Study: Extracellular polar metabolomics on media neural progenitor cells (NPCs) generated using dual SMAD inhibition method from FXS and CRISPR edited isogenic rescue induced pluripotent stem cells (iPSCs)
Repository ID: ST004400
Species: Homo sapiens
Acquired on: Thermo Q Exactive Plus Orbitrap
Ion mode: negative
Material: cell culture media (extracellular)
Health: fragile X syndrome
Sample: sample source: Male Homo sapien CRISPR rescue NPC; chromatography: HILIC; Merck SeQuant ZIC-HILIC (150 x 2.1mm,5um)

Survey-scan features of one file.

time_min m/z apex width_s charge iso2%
0.20 94.979 9.0e6 4 - -
0.25 94.979 8.6e6 4 - -
0.25 106.040 7.2e6 9 - -
0.28 134.046 5.4e6 14 - -
0.30 131.035 7.3e5 17 - -
0.35 161.045 2.6e6 13 - -
0.35 116.927 2.5e6 7 - -
0.37 94.979 9.3e6 9 - -
0.40 133.051 8.8e5 9 - -
0.42 131.035 1.0e6 10 - -
0.44 89.023 1.7e6 12 - -
0.47 134.046 5.4e6 26 - -
0.57 106.040 1.1e7 9 - -
0.57 83.024 3.7e6 17 - -
0.57 131.035 9.5e5 7 1 -
0.57 125.023 8.8e5 108 - -
0.61 154.946 1.4e6 14 - -
0.71 154.946 1.3e6 6 - -
0.76 131.035 7.8e5 7 - -
0.81 94.979 8.7e6 12 - -
0.85 116.927 2.4e6 20 - -
0.85 131.035 8.1e5 7 1 -
0.93 134.046 5.3e6 16 - -
1.02 94.979 9.0e6 10 - -
1.02 89.023 1.8e6 81 - -
1.12 106.040 9.4e6 9 - -
1.12 131.035 8.8e5 10 - -
1.24 131.035 1.3e6 7 1 -
1.36 134.046 5.3e6 12 - -
1.36 154.946 1.8e6 26 - -
1.41 94.979 9.3e6 6 - -
1.46 131.035 7.3e5 10 1 -
1.48 75.007 9.6e5 13 - -
1.65 92.024 1.0e6 29 - -
1.65 75.007 8.5e5 9 - -
1.67 131.035 8.7e5 7 - -
1.72 134.046 5.0e6 7 - -
1.77 75.007 8.9e5 25 - -
1.82 131.035 1.1e6 7 1 -
1.84 265.148 4.2e6 8 1 5
1.84 297.153 2.6e6 8 1 4
1.92 248.080 2.4e6 9 2 -
1.94 131.035 9.5e5 10 - -
1.94 236.096 1.9e6 7 1 4
1.94 374.245 1.1e6 10 1 3
1.98 199.170 1.0e6 12 1 -
2.01 134.046 4.8e6 14 - -
2.03 171.138 7.9e5 10 1 -
2.08 106.040 1.3e7 9 - -
2.11 132.056 3.3e6 66 - -
2.11 157.122 1.3e6 14 1 -
2.11 131.035 1.1e6 9 1 -
2.13 94.979 8.0e6 16 - -
2.13 133.051 1.1e6 101 - -
2.18 143.107 3.0e7 10 1 -
2.18 75.007 9.1e5 9 - -
2.23 106.040 1.7e7 4 - -
2.23 131.035 1.7e6 6 - -
2.23 130.040 1.3e6 55 - -
2.23 122.035 1.1e6 88 - -
2.23 136.051 1.0e6 17 - -
2.27 242.176 1.3e6 7 1 2
2.30 203.001 1.1e6 9 1 -
2.30 391.286 8.6e5 7 1 4
2.35 207.012 1.2e6 7 1 -
2.35 185.027 7.2e5 9 - -
2.37 75.007 8.7e5 14 - -
2.39 129.055 3.7e7 9 - -
2.39 106.040 1.1e7 7 - -
2.39 213.963 2.1e6 9 1 8
2.39 131.035 1.4e6 10 - -
2.42 94.979 8.6e6 16 - -
2.42 120.900 8.2e6 4 - -
2.49 116.906 4.8e7 13 1 102
2.49 120.900 1.7e7 10 1 11
2.49 160.896 1.5e7 11 1 101
2.49 164.890 5.1e6 11 1 13
2.49 224.894 1.3e6 11 - -
2.49 222.897 1.2e6 11 - -
2.51 89.023 1.7e6 42 - -
2.51 91.029 1.3e6 6 - -
2.51 172.990 9.6e5 11 - -
2.51 131.035 8.5e5 9 - -
2.54 94.979 9.4e6 7 - -
2.54 135.044 2.8e6 21 1 -
2.54 154.946 1.9e6 9 - -
2.61 94.979 1.0e7 4 - -
2.61 106.040 9.7e6 19 - -
2.61 131.035 9.2e5 9 - -
2.63 134.046 5.7e6 29 - -
2.63 76.969 3.1e6 145 - -
2.63 180.033 9.7e5 17 - -
2.63 125.023 9.4e5 115 - -
2.70 94.979 9.5e6 10 - -
2.73 161.045 2.6e6 130 - -
2.75 232.924 1.0e6 38 - -
2.78 91.029 1.3e6 23 1 -
2.80 115.039 1.6e6 22 1 -
2.90 131.035 9.8e5 7 - -
2.92 107.035 6.1e6 32 - -
2.92 134.046 4.7e6 6 - -
2.92 89.023 1.8e6 111 - -
2.92 133.051 9.9e5 36 - -
2.92 75.007 8.6e5 43 - -
2.97 194.905 8.0e5 161 - -
2.99 116.927 8.6e5 145 - -
2.99 131.035 8.5e5 6 - -
3.06 131.035 7.9e5 7 - -
3.09 135.011 5.3e6 7 1 -
3.09 82.945 4.2e6 4 - -
3.09 84.942 3.0e6 4 - -
3.09 121.040 8.5e5 37 - -
3.11 134.046 4.9e6 10 - -
3.13 130.929 4.7e6 6 - -
3.13 176.020 7.6e5 13 2 -
3.16 353.049 2.7e7 14 1 4
3.18 82.945 1.9e7 7 - -
3.21 126.935 5.1e7 13 1 70
3.21 130.929 5.9e6 7 1 -
3.23 86.939 2.5e6 13 - -
3.23 121.040 1.2e6 33 1 -
3.25 106.040 1.2e7 16 - -
3.25 131.035 1.1e6 6 1 -
3.25 80.964 7.3e5 7 - -
3.40 82.945 5.0e6 7 - -
3.42 94.979 9.8e6 9 - -
3.49 107.035 7.6e6 40 - -
3.49 132.056 3.7e6 50 - -
3.49 83.024 3.5e6 44 - -
3.49 91.029 1.9e6 59 1 -
3.49 82.028 1.3e6 44 - -
3.49 92.024 1.3e6 56 - -
3.49 81.044 7.8e5 57 - -
3.49 124.050 7.3e5 57 - -
3.52 75.007 8.8e5 56 - -
3.54 154.946 2.0e6 32 - -
3.56 94.979 1.0e7 10 - -
3.59 87.044 8.1e5 26 - -
3.61 203.001 1.1e6 11 1 -
3.61 137.035 8.6e5 29 - -
3.64 133.991 1.4e6 14 - -
3.64 80.964 9.2e5 92 - -
3.66 106.040 1.4e7 20 - -
3.66 131.035 1.5e6 20 1 -
3.66 118.040 1.4e6 57 - -
3.73 168.066 7.4e6 16 1 -
3.73 150.055 1.9e6 16 1 -
3.78 94.979 1.0e7 11 - -
3.78 131.035 1.3e6 4 - -
3.83 134.046 4.7e6 6 - -
3.87 131.035 1.5e6 6 - -
3.87 133.051 1.2e6 73 - -
3.97 154.946 2.1e6 17 - -
3.99 94.979 1.0e7 6 - -
3.99 134.046 4.6e6 10 - -
4.07 106.040 9.7e6 30 - -
4.07 131.035 1.1e6 17 1 -
4.11 94.979 1.2e7 7 - -
4.23 94.979 1.2e7 7 - -
4.23 87.007 3.5e6 16 1 -
4.23 154.946 2.4e6 35 - -
4.26 166.053 1.5e6 173 - -
4.28 92.974 4.1e6 14 1 40
4.28 220.101 2.1e6 18 1 -
4.33 76.969 3.6e6 75 - -
4.33 110.975 2.0e6 13 - -
4.33 131.035 9.2e5 12 - -
4.38 131.035 1.1e6 4 - -
4.43 218.103 1.5e7 22 1 1
4.43 134.046 4.8e6 26 - -
4.50 94.979 1.3e7 6 - -
4.50 131.035 8.1e5 6 - -
4.52 82.953 4.3e6 6 - -
4.52 161.045 2.6e6 102 - -
4.52 120.056 9.3e5 52 - -
4.52 75.007 9.0e5 16 - -
4.59 84.950 1.6e6 13 - -
4.69 94.979 1.3e7 7 - -
4.71 125.023 9.4e5 46 - -
4.74 131.034 9.2e5 13 - -
4.79 134.046 4.8e6 26 - -
4.83 164.071 2.8e7 16 1 -
4.83 147.044 1.2e6 16 1 -
4.84 338.037 2.3e6 17 1 2
4.86 94.979 1.4e7 13 - -
4.88 237.124 1.2e6 141 - -
4.90 91.029 1.2e6 13 - -
4.90 131.035 8.9e5 7 - -
4.93 75.007 8.3e5 9 - -
4.95 89.023 6.8e6 6 - -
4.98 94.979 1.5e7 6 - -
4.98 131.035 1.2e6 6 - -
5.02 232.924 1.8e6 41 - -
5.02 192.087 8.7e5 40 1 -
5.05 76.969 4.8e6 40 - -
5.05 154.946 3.4e6 23 - -
5.07 131.035 8.1e5 9 - -
5.09 89.023 2.6e8 10 - -
5.09 172.957 7.7e6 24 - -
5.12 156.962 1.2e6 14 - -
